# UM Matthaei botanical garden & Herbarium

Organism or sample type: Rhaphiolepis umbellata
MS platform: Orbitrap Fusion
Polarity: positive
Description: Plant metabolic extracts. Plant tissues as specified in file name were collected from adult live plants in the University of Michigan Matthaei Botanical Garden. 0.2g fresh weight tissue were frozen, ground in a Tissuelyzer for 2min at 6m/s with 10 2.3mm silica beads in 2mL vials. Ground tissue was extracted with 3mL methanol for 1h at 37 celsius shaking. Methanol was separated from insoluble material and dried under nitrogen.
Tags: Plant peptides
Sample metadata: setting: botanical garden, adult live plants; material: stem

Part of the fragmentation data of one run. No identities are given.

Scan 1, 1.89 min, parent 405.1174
405.117	100.0
215.052	22.8
231.064	12.3
359.110	10.1
213.054	10.1
387.106	4.4
197.042	3.5
334.084	2.3
273.074	1.6
145.002	1.2
172.883	1.1
76.993	1.1

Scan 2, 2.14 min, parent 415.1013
415.102	100.0
241.049	10.5
197.042	10.2
369.094	7.8
397.091	7.6
337.374	6.9
337.412	3.6
219.951	2.7

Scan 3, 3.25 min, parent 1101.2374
747.142	100.0
429.069	37.3
729.134	28.4
411.061	20.5
393.050	13.7
555.081	13.6
163.039	11.8
573.093	10.3
747.008	8.5
975.908	5.6
882.128	5.6
154.813	4.9

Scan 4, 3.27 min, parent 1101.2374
747.141	100.0
429.069	48.9
729.134	21.9
411.059	20.8
393.050	18.9
745.680	12.8
555.081	11.7
573.087	9.6
163.039	9.3
549.088	8.7
504.007	6.4
337.404	6.3
468.703	5.6
116.036	5.3

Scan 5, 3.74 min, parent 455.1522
455.150	100.0
147.044	23.3
293.101	11.2
163.038	1.4
291.124	1.3
165.054	1.3
97.026	1.1

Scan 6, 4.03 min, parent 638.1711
323.054	100.0
497.107	29.5
295.060	20.8

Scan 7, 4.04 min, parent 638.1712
323.054	100.0
497.107	33.4
295.059	18.1

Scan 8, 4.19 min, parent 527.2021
527.201	100.0
365.149	92.3
337.312	11.1
337.353	8.4
367.849	4.9
231.899	4.8
178.829	4.5
238.799	4.4
50.038	3.9

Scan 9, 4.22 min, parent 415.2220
415.225	100.0
355.165	16.5
383.199	15.2
250.086	3.9
252.101	3.5
383.157	2.8
337.408	1.8
271.095	1.2
337.372	1.2
206.083	1.1
283.107	1.1
236.107	1.1
262.123	1.0
250.125	1.0
278.120	1.0
265.096	0.9
137.060	0.9
338.163	0.9

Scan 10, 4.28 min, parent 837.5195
203.179	100.0
221.189	64.4
147.116	12.8
119.086	4.7
161.132	4.5
145.050	4.5
401.253	4.3
109.102	3.9
239.200	3.5
149.132	3.3
165.127	3.2
95.086	3.0
133.101	2.9
121.101	2.7
105.070	2.5
85.029	2.3

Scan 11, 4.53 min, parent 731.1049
215.016	100.0
377.047	82.7
273.036	45.5
185.021	16.0
245.041	10.6
163.038	10.6
337.346	5.4
251.053	5.2
337.382	4.7
541.080	3.0
415.227	2.6
539.572	2.6
171.026	2.6
720.590	2.3
105.868	2.1
208.879	2.1

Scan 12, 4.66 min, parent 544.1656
251.054	100.0
136.062	85.6
163.039	18.7
338.145	7.6
382.135	6.8

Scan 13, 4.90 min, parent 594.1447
323.054	100.0
295.059	33.9
131.034	14.5
411.068	10.4
337.416	6.1
580.781	5.1
524.019	4.9
330.178	4.8
527.384	4.4
254.890	4.3
141.849	4.2
121.033	4.1
134.957	4.0
184.009	4.0
430.502	3.9
238.213	3.8
90.971	3.5

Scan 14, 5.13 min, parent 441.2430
441.245	100.0
397.182	34.6
355.172	3.7
289.052	2.5
203.052	1.3
193.120	1.3
261.182	1.2
245.063	1.2

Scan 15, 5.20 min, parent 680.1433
323.054	100.0
295.060	25.6
131.034	12.5
175.024	2.6

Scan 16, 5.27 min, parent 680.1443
323.054	100.0
295.059	24.1
131.034	11.0
175.024	2.5
411.071	2.1
497.109	2.1

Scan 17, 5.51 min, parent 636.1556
323.054	100.0
295.060	30.5
131.034	24.7
411.068	2.3

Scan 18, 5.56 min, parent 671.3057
147.044	100.0
293.099	14.5
198.147	7.5
96.954	7.1
107.146	6.8
146.822	6.7
131.905	6.2
113.852	6.1
110.117	6.0
58.971	5.3

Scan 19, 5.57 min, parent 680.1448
163.039	100.0
323.054	91.7
295.061	37.8
131.034	12.2
560.801	8.3
173.024	7.2
580.014	6.8
433.138	6.4
398.675	5.7
337.653	5.7
292.067	5.4
321.692	5.3
85.107	5.3
85.046	4.9

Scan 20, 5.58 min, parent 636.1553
323.054	100.0
295.059	27.0
131.034	23.9

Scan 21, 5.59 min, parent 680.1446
163.039	100.0
323.054	96.2
295.060	36.2
131.034	9.4
173.024	5.2
411.069	4.9
161.024	3.7
251.054	3.6
432.379	3.3
503.023	3.2
289.784	3.0
83.000	2.8
235.931	2.7
103.040	2.6
116.954	2.6
113.941	2.5
55.995	2.2
52.982	2.1

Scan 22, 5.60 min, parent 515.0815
163.039	100.0
323.054	69.9
295.060	53.1
173.023	17.8
249.055	8.2
175.022	7.0
301.033	6.4
161.023	6.0
175.921	6.0
349.014	5.6
96.101	5.4
132.157	5.2
62.969	4.5

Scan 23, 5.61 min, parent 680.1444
323.054	100.0
163.039	92.8
295.059	41.4
411.073	7.7
131.034	7.5
173.023	6.5
175.023	6.3
251.056	5.2
161.023	4.7
429.082	3.9
356.856	3.5
523.932	3.1
323.137	3.0
466.122	2.8
217.013	2.6

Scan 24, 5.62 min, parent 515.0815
323.055	100.0
163.039	93.5
295.059	84.6
173.024	16.7
267.067	10.2
175.023	8.2
368.925	7.7
428.021	7.6
352.862	7.5
50.998	6.5

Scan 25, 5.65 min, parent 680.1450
323.055	100.0
163.039	56.9
295.061	28.4
131.034	9.2
547.854	7.4
404.765	7.3
411.071	7.0
97.882	5.8
126.990	5.5
104.954	5.2
67.036	4.8

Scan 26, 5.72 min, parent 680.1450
323.054	100.0
163.039	60.7
295.059	31.2
411.068	5.9
289.170	5.9
139.002	5.8
217.204	5.8
173.023	5.4
143.964	5.2
115.853	5.2
354.300	4.7

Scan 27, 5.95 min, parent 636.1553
163.039	100.0
323.054	71.1
295.059	30.9
131.034	12.6
173.024	10.9
548.406	4.5
450.800	4.4
272.990	4.1
119.110	4.0
76.962	3.5
51.903	2.8

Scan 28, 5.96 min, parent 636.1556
163.039	100.0
323.055	83.4
295.060	28.2
131.034	20.3
428.126	9.1
161.024	7.7
398.476	7.1
173.022	6.6
240.283	6.5
177.800	6.3
156.857	6.2
250.230	6.1
59.893	4.6

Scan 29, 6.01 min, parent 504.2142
82.066	100.0
504.213	61.5
227.083	35.4
128.071	22.1
203.179	6.1
173.096	5.9
135.081	4.5
253.937	4.4
272.971	4.4
250.910	4.3
144.933	4.2
281.195	4.2
271.992	4.1
192.960	4.1
147.176	3.7

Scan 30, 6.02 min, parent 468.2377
82.066	100.0
468.237	68.3
191.106	43.6
128.070	21.2
173.096	3.6
206.816	2.5
161.096	2.4
135.080	2.2
87.006	2.1

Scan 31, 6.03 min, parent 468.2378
82.066	100.0
468.237	72.7
191.106	45.3
128.070	17.4
173.096	3.8
135.080	2.7
176.226	2.0

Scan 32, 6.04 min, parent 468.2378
82.066	100.0
468.237	63.1
191.106	34.7
128.071	18.8
173.096	4.3
185.192	3.9

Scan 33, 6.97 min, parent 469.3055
321.159	100.0
469.305	15.9
395.233	15.0
304.132	10.7
276.139	8.4
278.117	7.8
250.121	6.1
292.132	6.0
378.207	5.9
198.092	4.9
160.076	4.4
303.150	3.5
310.180	3.5
174.091	3.4
236.108	3.1
124.076	2.9
339.173	2.7
293.165	2.6

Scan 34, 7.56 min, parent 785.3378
785.336	100.0
184.073	43.1
593.273	11.5
533.255	9.3
185.076	6.0
725.316	5.9
621.268	5.4
746.919	2.6
561.251	2.4
532.464	2.0
69.034	2.0
111.045	1.9
255.044	1.8
283.687	1.7
96.967	1.5

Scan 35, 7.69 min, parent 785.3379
785.338	100.0
184.073	96.4
593.273	15.1
185.077	13.5
621.268	11.0
533.254	9.6
725.318	6.1
561.250	4.7
129.055	4.2
83.050	3.1
86.097	2.6
111.044	2.1

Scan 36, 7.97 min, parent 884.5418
884.542	100.0
545.217	33.0
605.238	31.7
606.245	26.8
533.217	16.5
547.233	16.2
607.253	14.8
608.257	11.5
534.225	9.0
548.238	6.7
562.257	6.4
852.514	5.9
474.203	3.6
473.195	3.2
574.219	2.8
546.224	2.6
517.221	2.5
530.230	2.3

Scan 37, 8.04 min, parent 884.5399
884.541	100.0
545.217	32.4
605.238	31.2
606.245	26.7
533.217	16.2
547.233	14.8
607.254	13.0
608.257	11.5
534.223	7.7
548.236	7.3
562.254	6.7
852.516	6.3
574.221	4.1
474.202	3.9
517.221	2.8
530.230	2.8
506.229	2.7
546.223	2.5

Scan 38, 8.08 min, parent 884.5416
884.542	100.0
605.238	34.3
545.217	29.6
606.245	27.3
533.217	16.1
547.233	15.4
607.253	12.2
608.258	10.0
534.226	8.8
852.516	7.4
548.236	7.0
562.255	6.8
574.219	3.4
517.221	3.0
473.197	2.9
474.204	2.8
530.231	2.8
506.230	2.4

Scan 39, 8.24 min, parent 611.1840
356.070	100.0
355.069	71.1
239.094	26.9
299.061	22.5
300.062	18.9
240.095	16.2
91.058	12.2
285.009	11.5
167.055	10.4
374.079	10.4
286.009	8.9
416.037	8.4
419.994	7.7
221.086	4.9
373.080	4.8
490.053	4.3
418.994	3.5
345.975	3.2

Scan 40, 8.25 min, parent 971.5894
883.501	100.0
971.587	42.1
953.581	19.7
659.362	15.8
731.382	15.5
874.494	11.9
787.445	11.8
841.494	11.2
842.496	8.1
347.094	7.4
855.502	6.7
363.090	5.4
745.399	5.3
533.220	5.0
627.259	4.8
871.498	4.0
405.137	3.8
477.156	3.5

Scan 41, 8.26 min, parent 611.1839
356.070	100.0
355.069	69.9
239.094	29.7
299.061	20.7
300.061	18.6
240.095	16.2
91.058	15.4
285.009	14.0
167.055	12.2
286.010	10.7
416.036	10.4
374.079	9.8
611.185	9.7
419.996	7.8
373.079	5.8
418.996	5.5
221.084	5.0
168.056	3.7

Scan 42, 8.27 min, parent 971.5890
883.501	100.0
971.585	33.2
953.575	19.5
659.360	15.2
731.377	13.6
787.438	9.1
855.505	7.6
874.486	7.3
841.492	7.1
347.095	5.7
715.351	5.2
627.264	4.4
363.090	4.2
745.633	4.0
697.338	4.0
791.528	3.8
663.446	3.6
533.222	3.1

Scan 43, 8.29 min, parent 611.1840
356.070	100.0
355.069	67.5
239.094	27.5
300.062	20.4
299.061	17.7
240.095	15.0
285.009	12.9
91.058	11.0
374.081	9.8
167.055	9.8
286.008	9.6
611.182	9.3
419.995	9.1
416.036	7.4
373.079	5.7
418.994	4.7
490.057	4.6
415.034	4.6

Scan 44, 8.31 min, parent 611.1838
356.070	100.0
355.069	69.3
239.094	29.1
299.061	21.3
300.061	17.0
240.095	15.8
91.058	13.0
285.009	11.8
286.010	11.7
416.037	10.8
374.079	9.9
167.055	9.2
419.993	8.4
418.994	6.6
221.085	6.2
373.079	6.1
490.053	4.9
415.036	3.9

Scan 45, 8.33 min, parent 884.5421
884.540	100.0
605.238	30.5
606.244	27.2
545.218	25.0
607.254	18.7
547.232	16.9
608.257	16.2
533.217	12.8
548.236	10.6
534.224	6.4
852.516	5.8
562.259	5.7
574.221	4.6
856.546	2.9
474.203	2.5
530.231	2.4
473.196	2.2
517.224	2.1

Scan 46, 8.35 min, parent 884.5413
884.540	100.0
605.238	33.8
545.218	30.3
606.245	29.1
607.253	18.8
547.233	17.3
533.217	15.9
608.256	15.4
548.235	9.3
534.224	8.3
562.254	6.3
852.511	6.1
574.221	3.8
517.222	3.0
474.205	2.8
546.223	2.8
856.541	2.7
530.227	2.6

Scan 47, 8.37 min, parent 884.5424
884.541	100.0
605.238	29.7
545.218	29.2
606.245	27.8
607.253	16.1
547.233	15.7
533.218	14.8
608.257	14.4
548.236	9.4
534.226	7.7
852.516	6.6
562.257	5.0
574.223	3.6
473.197	3.4
856.550	3.0
474.204	2.8
530.232	2.7
506.230	2.5

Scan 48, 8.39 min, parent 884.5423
884.541	100.0
605.238	36.1
606.245	32.4
545.218	30.5
547.233	20.3
607.253	19.4
533.218	16.0
608.258	15.9
548.236	12.3
534.224	8.0
562.257	6.5
852.516	5.6
474.201	3.9
574.217	3.6
530.226	3.2
856.545	2.9
517.224	2.8
473.198	2.3

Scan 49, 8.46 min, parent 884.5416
884.539	100.0
605.239	32.1
545.217	30.8
606.244	25.2
607.254	21.4
547.234	18.4
533.216	14.2
608.253	13.9
534.222	10.5
548.238	9.4
852.518	7.4
745.543	6.1
562.254	5.2
670.808	3.8
445.131	3.0
347.885	2.7
194.854	2.1

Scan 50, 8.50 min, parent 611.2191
372.988	100.0
313.273	84.7
336.967	35.6
298.951	35.5
385.203	34.6
354.978	32.5
198.968	26.7
262.930	26.1
611.219	25.7
329.176	20.5
312.967	19.3
347.187	17.9
280.941	16.1
270.955	13.0
230.995	12.9
233.010	9.8
593.208	9.7
164.985	9.6

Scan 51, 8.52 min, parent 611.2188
372.988	100.0
313.273	98.1
385.203	42.0
336.967	38.1
354.977	33.6
298.951	32.7
262.931	24.7
611.217	21.5
329.177	16.4
230.995	15.2
356.070	14.4
233.010	14.3
198.969	13.0
386.668	11.4
270.956	11.0
273.005	8.8
358.294	8.6
347.190	8.5
